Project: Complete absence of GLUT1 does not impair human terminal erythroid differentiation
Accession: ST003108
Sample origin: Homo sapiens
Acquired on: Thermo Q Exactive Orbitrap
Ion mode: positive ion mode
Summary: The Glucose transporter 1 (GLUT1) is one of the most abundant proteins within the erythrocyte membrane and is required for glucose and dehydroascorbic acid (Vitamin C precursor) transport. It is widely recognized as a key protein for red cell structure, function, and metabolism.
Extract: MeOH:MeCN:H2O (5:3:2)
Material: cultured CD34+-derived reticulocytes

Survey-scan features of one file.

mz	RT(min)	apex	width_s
149.9402	0.81	1.3e5	19
235.1187	0.81	9.5e4	5
308.5817	0.81	9.0e4	4
234.0969	0.81	8.8e4	5
388.1086	0.81	7.9e4	3
150.0582	0.81	7.4e4	5
651.1140	0.81	5.7e4	4
275.5671	0.81	5.5e4	3
334.0425	0.81	5.3e4	5
204.1870	0.81	5.2e4	4
290.0799	0.81	4.4e4	4
256.0801	0.81	4.4e4	5
484.1157	0.81	4.3e4	5
211.9403	0.81	4.1e4	20
358.0465	0.81	4.0e4	3
144.9820	0.81	3.4e4	50
355.0694	0.81	2.9e4	57
359.1060	0.81	2.8e4	5
366.0965	0.81	2.7e4	5
176.0550	0.81	2.7e4	6
269.5667	0.81	2.6e4	2
121.0398	0.81	2.5e4	6
481.9681	0.81	2.3e4	2
667.0771	0.81	2.2e4	2
262.1282	0.81	1.9e4	3
90.9039	0.81	1.9e4	4
396.1428	0.81	2.0e5	4
352.1167	0.81	4.4e4	3
344.0488	0.81	3.9e4	7
171.0262	0.81	3.5e4	8
298.5701	0.81	3.1e4	3
224.0624	0.81	2.6e4	58
275.0952	0.81	2.5e4	4
418.1249	0.81	2.4e4	4
492.1247	0.81	2.0e4	3
230.9899	0.81	1.9e4	3
227.1639	0.81	1.9e4	52
628.1934	0.81	1.6e4	4
131.0339	0.82	3.0e4	6
174.9913	0.82	2.2e4	4
126.9870	0.82	2.2e4	7
107.0706	0.82	1.7e4	2
320.0904	0.82	1.7e5	5
306.0927	0.82	1.7e5	6
328.0744	0.82	8.0e4	6
410.1221	0.82	7.3e4	7
349.1172	0.82	6.2e4	6
263.0877	0.82	5.9e4	6
340.0801	0.82	5.3e4	8
133.9301	0.82	4.4e4	17
151.9373	0.82	4.1e4	21
342.0727	0.82	3.8e4	3
744.0814	0.82	3.5e4	22
154.9817	0.82	2.8e4	7
149.9609	0.82	2.2e4	10
135.0028	0.82	2.1e4	3
702.2124	0.82	2.0e4	51
144.9973	0.83	6.2e4	8
238.0707	0.83	3.3e4	5
382.0141	0.83	3.2e4	13
148.9324	0.83	3.1e4	12
191.0481	0.83	3.1e4	4
172.9923	0.83	2.8e4	8
195.9303	0.83	2.8e4	15
238.0933	0.83	2.0e4	9
269.1603	0.83	2.0e4	6
113.0349	0.83	1.8e4	8
133.9268	0.84	1.5e5	21
174.9532	0.84	7.2e4	19
158.0447	0.84	3.1e4	10
389.1101	0.84	1.7e4	6
168.0133	0.84	8.2e4	8
210.0605	0.84	4.5e4	11
99.0138	0.84	4.2e4	6
111.0556	0.84	2.9e4	57
158.0810	0.84	2.4e4	15
329.0377	0.84	2.3e4	5
193.0342	0.84	2.1e4	10
206.8906	0.84	2.0e4	2
188.0916	0.84	2.0e4	16
112.0509	0.84	1.9e4	5
237.2210	0.84	1.8e4	51
197.1031	0.84	1.8e4	2
236.9978	0.84	1.7e4	2
103.0394	0.84	1.7e4	2
205.0857	0.84	1.7e4	10
215.0159	0.85	1.4e5	11
136.9311	0.85	3.4e4	17
129.0182	0.85	3.0e4	12
101.0238	0.85	2.7e4	12
185.9842	0.85	1.9e4	4
97.0765	0.85	1.6e4	2
175.0123	0.85	1.5e4	4
191.9345	0.85	1.3e4	4
291.0817	0.86	7.5e4	10
175.0236	0.86	2.6e4	12
424.1013	0.87	2.4e5	12
193.9298	0.87	2.3e5	21
313.0636	0.87	6.5e4	6
288.1183	0.87	4.3e4	8
